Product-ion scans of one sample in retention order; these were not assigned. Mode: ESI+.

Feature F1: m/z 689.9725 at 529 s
  mass_to_charge: 103.0389 int: 409
  mass_to_charge: 108.0867 int: 265
  mass_to_charge: 117.0898 int: 314
  mass_to_charge: 157.1199 int: 272
  mass_to_charge: 175.1321 int: 999
  mass_to_charge: 433.2369 int: 514
  mass_to_charge: 447.2922 int: 318
  mass_to_charge: 549.3110 int: 342
  mass_to_charge: 665.3959 int: 293
  mass_to_charge: 686.4455 int: 297

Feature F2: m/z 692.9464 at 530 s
  mass_to_charge: 103.0385 int: 87
  mass_to_charge: 117.0917 int: 90
  mass_to_charge: 133.0876 int: 65
  mass_to_charge: 175.1326 int: 196
  mass_to_charge: 313.1948 int: 65
  mass_to_charge: 389.2541 int: 65
  mass_to_charge: 433.2316 int: 75
  mass_to_charge: 491.2798 int: 77
  mass_to_charge: 648.4105 int: 56
  mass_to_charge: 665.4221 int: 58
  mass_to_charge: 692.9490 int: 999

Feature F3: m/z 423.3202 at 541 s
  mass_to_charge: 123.0434 int: 126
  mass_to_charge: 221.0529 int: 56
  mass_to_charge: 321.1367 int: 60
  mass_to_charge: 405.3659 int: 52
  mass_to_charge: 421.2273 int: 111
  mass_to_charge: 423.3217 int: 999

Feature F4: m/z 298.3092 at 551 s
  mass_to_charge: 116.1040 int: 55
  mass_to_charge: 215.1015 int: 52
  mass_to_charge: 222.1162 int: 66
  mass_to_charge: 223.1234 int: 104
  mass_to_charge: 256.2618 int: 296
  mass_to_charge: 257.2652 int: 75
  mass_to_charge: 298.3082 int: 999

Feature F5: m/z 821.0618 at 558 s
  mass_to_charge: 87.0406 int: 313
  mass_to_charge: 117.0894 int: 862
  mass_to_charge: 131.0693 int: 290
  mass_to_charge: 157.1212 int: 572
  mass_to_charge: 175.1320 int: 999
  mass_to_charge: 233.1709 int: 320
  mass_to_charge: 375.2319 int: 297
  mass_to_charge: 463.2578 int: 309

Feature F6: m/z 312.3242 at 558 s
  mass_to_charge: 88.0746 int: 130
  mass_to_charge: 310.3106 int: 33
  mass_to_charge: 312.3241 int: 999

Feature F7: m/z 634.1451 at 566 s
  mass_to_charge: 73.0470 int: 111
  mass_to_charge: 149.0434 int: 61
  mass_to_charge: 223.0623 int: 375
  mass_to_charge: 224.0602 int: 278
  mass_to_charge: 225.0587 int: 363
  mass_to_charge: 226.0427 int: 107
  mass_to_charge: 227.0381 int: 140
  mass_to_charge: 228.0390 int: 65
  mass_to_charge: 283.0399 int: 60
  mass_to_charge: 285.0089 int: 203
  mass_to_charge: 286.0070 int: 141
  mass_to_charge: 287.0053 int: 160
  mass_to_charge: 288.0057 int: 114
  mass_to_charge: 299.0611 int: 273
  mass_to_charge: 300.0596 int: 314
  mass_to_charge: 301.0566 int: 321
  mass_to_charge: 302.0555 int: 137
  mass_to_charge: 303.0521 int: 79
  mass_to_charge: 355.0671 int: 167
  mass_to_charge: 356.0689 int: 402
  mass_to_charge: 357.0629 int: 554
  mass_to_charge: 358.0671 int: 579
  mass_to_charge: 359.0302 int: 118
  mass_to_charge: 359.0584 int: 148
  mass_to_charge: 360.0233 int: 117
  mass_to_charge: 361.0231 int: 229
  mass_to_charge: 362.0203 int: 119
  mass_to_charge: 363.0204 int: 66
  mass_to_charge: 371.0992 int: 69
  mass_to_charge: 372.1017 int: 119
  mass_to_charge: 373.0964 int: 140
  mass_to_charge: 374.0929 int: 152
  mass_to_charge: 375.0996 int: 75
  mass_to_charge: 630.7460 int: 126
  mass_to_charge: 631.4115 int: 122
  mass_to_charge: 634.1443 int: 999

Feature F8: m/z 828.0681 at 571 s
  mass_to_charge: 99.0775 int: 361
  mass_to_charge: 115.0752 int: 329
  mass_to_charge: 157.1206 int: 409
  mass_to_charge: 175.1321 int: 999
  mass_to_charge: 491.3143 int: 313
  mass_to_charge: 824.5461 int: 417
  mass_to_charge: 826.5366 int: 401

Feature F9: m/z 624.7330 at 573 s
  mass_to_charge: 477.9845 int: 44
  mass_to_charge: 540.0013 int: 107
  mass_to_charge: 622.0244 int: 999
  mass_to_charge: 623.0271 int: 172

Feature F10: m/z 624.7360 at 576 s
  mass_to_charge: 540.0008 int: 109
  mass_to_charge: 622.0239 int: 999
  mass_to_charge: 623.0269 int: 183

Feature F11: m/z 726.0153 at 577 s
  mass_to_charge: 108.0883 int: 505
  mass_to_charge: 117.0901 int: 780
  mass_to_charge: 133.0838 int: 775
  mass_to_charge: 157.1017 int: 759
  mass_to_charge: 175.1297 int: 999
  mass_to_charge: 186.1217 int: 541
  mass_to_charge: 233.1745 int: 557
  mass_to_charge: 291.2184 int: 473
  mass_to_charge: 447.2926 int: 702
  mass_to_charge: 505.3423 int: 895
  mass_to_charge: 563.3671 int: 406
  mass_to_charge: 679.4581 int: 510

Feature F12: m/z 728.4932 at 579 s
  mass_to_charge: 81.0307 int: 35
  mass_to_charge: 99.0786 int: 40
  mass_to_charge: 117.0894 int: 79
  mass_to_charge: 157.1232 int: 41
  mass_to_charge: 175.1324 int: 92
  mass_to_charge: 186.1229 int: 57
  mass_to_charge: 233.1703 int: 47
  mass_to_charge: 389.2461 int: 78
  mass_to_charge: 445.2753 int: 33
  mass_to_charge: 447.2843 int: 51
  mass_to_charge: 505.3277 int: 75
  mass_to_charge: 563.3704 int: 50
  mass_to_charge: 564.3770 int: 50
  mass_to_charge: 621.4222 int: 39
  mass_to_charge: 679.4464 int: 74
  mass_to_charge: 726.7965 int: 66
  mass_to_charge: 728.4955 int: 999

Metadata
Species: Rattus norvegicus
Mass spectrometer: impact
Run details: material: cecal content; method: C18 reversed-phase UHPLC, positive mode, Bruker maXis Impact
Tags: GNPS, Metabolomics
